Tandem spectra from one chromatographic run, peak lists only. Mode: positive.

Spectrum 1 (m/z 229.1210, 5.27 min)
m/e,Rel. Int.
143.957,7
145.131,10
163.045,13
165.070,7
173.053,7
181.100,24
182.063,10
191.119,28
199.052,32
200.117,8
206.928,11
209.055,100
211.074,46
212.024,20
214.053,7
220.022,15

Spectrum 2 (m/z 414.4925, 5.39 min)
m/e,Rel. Int.
127.995,13
133.061,11
145.144,27
159.134,10
183.075,22
197.019,13
250.996,11
292.211,13
314.084,10
342.271,12
343.267,85
357.299,17
390.054,12
395.051,20
396.266,100
397.315,16
398.213,66
399.328,34

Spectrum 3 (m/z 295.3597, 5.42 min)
m/e,Rel. Int.
157.981,6
194.022,7
217.272,5
235.029,9
250.151,7
262.056,7
263.068,8
264.080,6
265.157,5
266.076,7
266.983,8
268.089,7
271.304,6
275.266,6
276.072,37
277.090,100
277.928,12
283.016,5

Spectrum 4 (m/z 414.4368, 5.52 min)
m/e,Rel. Int.
271.115,95
272.192,20
343.280,17
352.956,29
368.049,17
369.083,17
379.038,23
381.083,24
383.132,35
386.192,24
387.180,27
388.029,17
395.083,53
396.199,100
397.119,89
398.169,54
399.235,21
412.236,31

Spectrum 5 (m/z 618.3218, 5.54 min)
m/e,Rel. Int.
255.986,5
265.129,4
297.074,7
298.052,12
314.988,4
357.115,37
422.114,10
453.137,9
460.105,4
480.768,5
481.144,100
482.104,23
487.220,5
488.126,63
489.102,17
490.075,6
599.003,5
600.200,4

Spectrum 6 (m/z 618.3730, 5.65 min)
m/e,Rel. Int.
272.096,13
297.107,13
298.007,11
357.136,37
460.102,19
461.121,12
462.219,21
463.168,14
481.143,100
482.137,22
488.101,80
489.099,11
558.199,11
587.016,10
599.102,20
600.170,23
601.135,23
602.062,14

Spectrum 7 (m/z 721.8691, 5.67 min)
m/e,Rel. Int.
396.260,9
398.318,11
399.293,4
412.311,10
413.259,3
414.349,40
415.300,6
574.327,11
575.345,7
576.334,100
577.301,32
578.293,7
684.083,3
685.262,3
690.235,3
702.148,4
704.355,36
705.387,18

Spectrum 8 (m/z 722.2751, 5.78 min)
m/e,Rel. Int.
378.277,59
379.256,14
380.301,23
396.303,28
398.335,32
414.277,46
415.254,15
416.297,11
576.313,100
576.452,12
577.320,40
578.304,30
683.927,8
702.152,15
703.188,11
704.354,94
705.360,46
720.333,22

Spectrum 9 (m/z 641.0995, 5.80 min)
m/e,Rel. Int.
351.039,5
434.080,3
442.027,3
460.167,3
461.162,4
486.091,15
487.029,3
488.131,8
489.085,3
497.013,3
503.167,9
504.050,4
604.064,2
609.959,3
621.143,19
622.132,20
623.112,100
624.129,44

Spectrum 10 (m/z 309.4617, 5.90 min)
m/e,Rel. Int.
154.084,3
193.115,4
203.210,3
231.068,3
234.111,3
239.972,4
249.109,3
263.019,14
263.999,6
270.960,5
273.080,5
280.030,4
281.059,100
282.083,20
289.918,3
290.131,11
291.066,29
292.111,11

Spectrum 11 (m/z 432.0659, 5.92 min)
m/e,Rel. Int.
159.088,9
169.065,9
178.127,9
183.083,12
209.088,11
240.980,13
251.175,48
269.157,32
372.166,11
394.126,11
395.080,9
400.275,23
401.246,27
412.286,100
413.261,48
414.275,60
415.177,47
430.274,56

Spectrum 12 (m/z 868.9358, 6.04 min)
m/e,Rel. Int.
380.344,4
381.293,2
398.309,58
399.278,21
400.311,2
560.372,8
561.311,3
706.412,100
706.789,2
707.389,37
708.374,12
722.431,85
723.392,43
724.406,6
850.519,3

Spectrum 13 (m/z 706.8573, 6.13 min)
m/e,Rel. Int.
366.264,3
367.259,3
380.309,5
381.251,6
398.281,39
399.295,12
527.366,2
560.329,100
561.295,44
562.276,8
562.488,5

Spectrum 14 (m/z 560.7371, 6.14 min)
m/e,Rel. Int.
242.178,2
380.303,21
381.280,3
398.300,100
399.287,30
400.234,2

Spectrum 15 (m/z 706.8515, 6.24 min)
m/e,Rel. Int.
380.337,6
398.343,34
399.366,11
560.330,100
561.353,43
562.324,10

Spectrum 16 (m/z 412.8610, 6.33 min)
m/e,Rel. Int.
126.144,3
133.052,3
141.003,3
157.106,8
159.048,5
173.161,5
251.005,4
285.132,4
343.217,5
353.024,5
369.027,5
381.034,10
382.245,15
393.162,5
394.271,15
395.211,5
396.292,100
398.422,4

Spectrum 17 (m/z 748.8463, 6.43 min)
m/e,Rel. Int.
380.299,9
381.345,5
398.367,31
399.284,8
426.274,23
427.323,6
542.333,7
560.348,63
561.321,38
562.408,4
588.306,100
589.292,35
590.259,6
602.365,33
603.342,12
688.374,64
689.382,26
690.370,5

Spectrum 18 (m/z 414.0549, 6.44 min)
m/e,Rel. Int.
145.143,2
173.010,3
253.243,4
260.077,3
355.135,3
358.233,4
368.307,2
369.044,4
384.220,3
394.260,2
394.958,5
395.292,2
396.270,100
397.262,36
398.378,6
412.307,10

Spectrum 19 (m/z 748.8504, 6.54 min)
m/e,Rel. Int.
380.246,8
398.311,44
399.286,17
426.336,23
427.334,9
542.316,9
560.345,78
561.341,30
562.361,7
588.320,100
589.365,47
590.334,9
602.315,44
603.315,13
604.344,9
618.367,10
688.386,71
689.405,24

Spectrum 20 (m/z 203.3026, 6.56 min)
m/e,Rel. Int.
107.075,39
109.121,23
119.115,22
121.162,20
123.022,13
125.084,10
131.006,7
133.084,37
145.061,43
147.061,100
147.959,11
159.114,36
161.095,45
165.084,14
175.048,51
178.865,16
185.017,13
186.907,20

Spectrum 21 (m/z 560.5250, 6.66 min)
m/e,Rel. Int.
361.009,37
365.302,7
380.334,25
381.298,5
398.322,100
399.271,20
400.248,5
501.086,4
523.054,4
524.107,5
525.060,19
526.023,7
540.994,12
541.382,4
542.300,17
543.076,24
544.002,7
544.232,5

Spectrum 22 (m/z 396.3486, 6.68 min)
m/e,Rel. Int.
134.059,16
157.030,28
284.068,18
323.165,19
325.213,24
351.074,21
353.090,15
359.112,21
360.112,19
364.139,18
365.054,28
367.915,25
377.093,100
378.194,53
379.261,87
380.276,78
381.208,17
394.280,28

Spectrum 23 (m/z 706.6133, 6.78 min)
m/e,Rel. Int.
316.136,3
366.223,2
380.343,6
398.315,30
399.334,10
400.473,3
560.324,100
561.343,35
562.308,8
686.169,3
687.159,7
688.194,2
689.065,2
704.321,3

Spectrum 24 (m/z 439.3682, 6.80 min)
m/e,Rel. Int.
236.090,9
267.113,12
315.011,10
378.999,100
392.246,18
394.040,11
396.118,14
402.176,9
406.047,26
406.298,15
407.129,12
408.221,25
410.258,9
420.150,53
421.166,46
422.117,40
422.382,9
423.212,20

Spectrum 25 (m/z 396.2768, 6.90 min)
m/e,Rel. Int.
143.008,13
150.121,15
152.070,17
157.051,18
161.120,19
164.198,16
166.149,15
178.127,13
255.032,10
269.056,10
352.181,13
377.092,18
378.211,19
379.200,35
380.240,60
381.230,100
382.286,28
394.174,44

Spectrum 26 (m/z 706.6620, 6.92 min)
m/e,Rel. Int.
380.285,10
381.294,2
398.273,41
399.259,6
560.357,100
561.358,47
562.298,4
675.074,2
688.277,4
689.092,2
690.219,2

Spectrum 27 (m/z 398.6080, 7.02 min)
m/e,Rel. Int.
128.037,74
133.142,39
142.094,50
145.061,29
157.035,25
159.205,41
171.190,50
173.209,35
189.240,23
200.147,25
225.002,66
253.161,100
327.136,62
327.338,56
328.315,28
382.328,75
383.235,44
383.423,24

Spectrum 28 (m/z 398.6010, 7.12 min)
m/e,Rel. Int.
126.120,35
128.075,19
129.102,19
131.064,21
145.046,22
147.133,32
157.086,97
159.122,73
171.073,25
197.068,25
211.160,34
253.195,90
327.214,100
328.307,24
380.283,29
382.298,48
383.310,86
396.310,26

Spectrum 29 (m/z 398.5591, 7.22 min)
m/e,Rel. Int.
131.068,25
143.061,21
145.019,42
147.066,39
157.065,91
159.043,35
173.133,28
182.975,17
197.114,29
211.144,26
253.134,71
271.198,24
326.269,23
327.271,100
328.303,34
382.303,68
383.314,57
396.268,21

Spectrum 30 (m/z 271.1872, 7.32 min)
m/e,Rel. Int.
100.116,31
123.084,25
161.928,17
185.113,20
198.867,15
210.241,20
215.028,38
217.161,32
224.119,27
226.962,24
228.178,17
228.928,21
239.991,20
241.030,31
242.061,18
251.137,100
252.173,19
253.144,70

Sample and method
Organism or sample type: Fungi
Instrument: amaZon X
Study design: Crude extracts of many fungal strains isolated from plant root endosphere were profiled by UPLC-ESI-MS/MS for chemotaxonomy. Each run is a different strain in pure culture.
Preparation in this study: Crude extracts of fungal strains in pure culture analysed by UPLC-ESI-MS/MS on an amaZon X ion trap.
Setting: root endosphere isolate
Material: crude extract of pure fungal culture
Method: UPLC-ESI-MS/MS, amaZon X
Study: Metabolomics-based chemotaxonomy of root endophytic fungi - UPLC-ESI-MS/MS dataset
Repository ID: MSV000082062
